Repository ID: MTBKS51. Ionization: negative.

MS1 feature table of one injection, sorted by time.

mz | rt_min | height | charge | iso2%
1020.720 | 16.65 | 1.9e1 | - | -
846.613 | 16.66 | 6.2e1 | - | -
466.341 | 16.66 | 5.0e1 | - | -
939.654 | 16.66 | 3.5e1 | - | -
877.632 | 16.66 | 3.0e1 | - | -
747.599 | 16.66 | 2.5e1 | - | -
858.610 | 16.66 | 2.4e1 | - | -
944.692 | 16.67 | 6.1e1 | - | -
768.635 | 16.67 | 5.5e1 | - | -
801.590 | 16.67 | 4.4e1 | - | -
574.436 | 16.67 | 4.3e1 | - | -
727.508 | 16.67 | 4.1e1 | - | -
200.859 | 16.67 | 3.6e1 | - | -
695.514 | 16.67 | 3.5e1 | - | -
911.651 | 16.67 | 3.5e1 | - | -
765.599 | 16.67 | 3.3e1 | - | -
999.592 | 16.67 | 3.0e1 | - | -
249.147 | 16.67 | 1.6e1 | - | -
221.797 | 16.67 | 1.5e1 | - | -
509.353 | 16.68 | 6.2e1 | - | -
714.489 | 16.68 | 5.5e1 | - | -
922.638 | 16.68 | 5.3e1 | - | -
563.441 | 16.68 | 4.4e1 | - | -
1023.728 | 16.68 | 4.1e1 | - | -
1035.707 | 16.68 | 3.9e1 | - | -
1009.726 | 16.68 | 3.6e1 | 1 | -
829.590 | 16.68 | 3.5e1 | - | -
960.649 | 16.68 | 2.9e1 | - | -
774.588 | 16.68 | 2.7e1 | - | -
720.551 | 16.68 | 2.2e1 | - | -
865.635 | 16.68 | 2.1e1 | - | -
519.332 | 16.68 | 1.5e1 | - | -
199.802 | 16.68 | 6.5e1 | - | -
656.499 | 16.68 | 4.2e1 | - | -
789.559 | 16.69 | 7.2e1 | - | -
909.633 | 16.69 | 5.3e1 | - | -
861.635 | 16.69 | 5.2e1 | - | -
527.446 | 16.69 | 4.7e1 | - | -
906.674 | 16.69 | 3.3e1 | - | -
628.447 | 16.69 | 2.4e1 | - | -
693.530 | 16.70 | 5.9e1 | - | -
523.357 | 16.70 | 4.3e1 | - | -
1037.718 | 16.70 | 3.3e1 | - | -
1001.620 | 16.70 | 3.1e1 | - | -
406.268 | 16.70 | 3.1e1 | - | -
293.180 | 16.70 | 3.0e1 | - | -
851.644 | 16.70 | 1.5e1 | - | -
349.231 | 16.71 | 4.9e1 | - | -
541.409 | 16.71 | 4.4e1 | - | -
1134.720 | 16.71 | 2.5e1 | - | -
721.551 | 16.71 | 2.4e1 | - | -
793.606 | 16.72 | 5.8e1 | - | -
920.661 | 16.72 | 5.2e1 | - | -
876.670 | 16.72 | 5.1e1 | - | -
805.611 | 16.72 | 4.3e1 | - | -
713.186 | 16.72 | 2.9e1 | - | -
809.620 | 16.72 | 2.5e1 | - | -
1019.703 | 16.72 | 2.4e1 | - | -
848.625 | 16.72 | 2.2e1 | - | -
605.488 | 16.72 | 1.8e1 | - | -
468.327 | 16.73 | 3.9e1 | - | -
200.855 | 16.73 | 3.0e1 | - | -
713.172 | 16.73 | 2.5e1 | - | -
948.688 | 16.73 | 2.5e1 | - | -
855.624 | 16.73 | 2.1e1 | - | -
712.519 | 16.73 | 4.8e1 | - | -
796.611 | 16.73 | 3.3e1 | - | -
895.675 | 16.73 | 3.2e1 | - | -
998.562 | 16.73 | 1.5e1 | - | -
423.325 | 16.74 | 5.3e1 | - | -
832.616 | 16.74 | 4.7e1 | - | -
910.644 | 16.74 | 4.1e1 | - | -
941.654 | 16.74 | 3.3e1 | - | -
469.319 | 16.74 | 1.7e1 | - | -
1004.573 | 16.74 | 1.4e1 | - | -
932.683 | 16.75 | 6.4e1 | - | -
898.653 | 16.75 | 4.5e1 | - | -
761.599 | 16.75 | 4.3e1 | - | -
927.684 | 16.75 | 4.3e1 | - | -
858.636 | 16.75 | 3.2e1 | - | -
501.382 | 16.75 | 1.4e1 | - | -
795.601 | 16.76 | 5.7e1 | - | -
349.237 | 16.76 | 4.4e1 | - | -
934.662 | 16.76 | 4.0e1 | - | -
694.530 | 16.76 | 3.2e1 | - | -
735.556 | 16.76 | 2.8e1 | - | -
1036.695 | 16.77 | 3.5e1 | - | -
949.670 | 16.77 | 3.1e1 | - | -
951.626 | 16.78 | 5.2e1 | 1 | -
541.426 | 16.78 | 4.7e1 | - | -
667.506 | 16.78 | 3.8e1 | - | -
773.580 | 16.78 | 3.7e1 | - | -
1001.608 | 16.78 | 2.7e1 | - | -
896.641 | 16.78 | 1.8e1 | - | -
700.515 | 16.79 | 7.0e1 | - | -
806.588 | 16.79 | 3.8e1 | - | -
125.900 | 16.79 | 2.6e1 | - | -
603.502 | 16.79 | 2.6e1 | - | -
321.214 | 16.79 | 1.5e1 | - | -
485.287 | 16.79 | 4.8e1 | - | -
